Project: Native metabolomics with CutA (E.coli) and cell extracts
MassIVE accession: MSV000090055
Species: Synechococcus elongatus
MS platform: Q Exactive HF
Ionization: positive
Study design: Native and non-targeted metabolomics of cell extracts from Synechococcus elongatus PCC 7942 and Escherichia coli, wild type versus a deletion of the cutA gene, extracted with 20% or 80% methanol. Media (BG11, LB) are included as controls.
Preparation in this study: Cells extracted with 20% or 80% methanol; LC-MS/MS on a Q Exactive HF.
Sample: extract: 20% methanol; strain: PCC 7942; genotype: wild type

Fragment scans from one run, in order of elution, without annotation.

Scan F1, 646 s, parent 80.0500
>50%	80.050	53.003
4-15%	53.998
<4%	53.039

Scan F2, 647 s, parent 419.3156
>50%	71.086	149.023	57.071	85.102
4-15%	222.903	222.926	143.055	220.082	205.187	262.240	109.096

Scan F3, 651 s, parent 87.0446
>50%	69.071	87.045
15-50%	59.050	55.055
4-15%	56.966	53.003	69.993	67.055
<4%	84.015

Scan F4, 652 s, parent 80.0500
>50%	80.050	53.003
4-15%	53.998
<4%	53.039	65.084

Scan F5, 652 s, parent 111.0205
>50%	70.066
15-50%	69.071	88.005	55.055	97.010
4-15%	93.070	55.018	85.004
<4%	91.054	83.050	90.913

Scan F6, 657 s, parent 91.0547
>50%	91.055
15-50%	65.039
4-15%	88.005	89.002	57.936
<4%	59.931	84.947

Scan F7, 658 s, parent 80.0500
>50%	80.050	53.003
4-15%	53.998
<4%	55.959	77.950	54.995

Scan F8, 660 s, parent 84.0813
>50%	84.081
15-50%	56.058	55.055
4-15%	53.003	56.050
<4%	55.975

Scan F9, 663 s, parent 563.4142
>50%	293.196	275.185
15-50%	311.206
<4%	329.216

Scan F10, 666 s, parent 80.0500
>50%	80.050	53.003
4-15%	53.998
<4%	71.878

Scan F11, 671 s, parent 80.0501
>50%	80.050	53.003
4-15%	53.998
<4%	53.931

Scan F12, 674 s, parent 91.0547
>50%	91.055
15-50%	88.005	65.039	89.002
4-15%	57.936
<4%	59.931
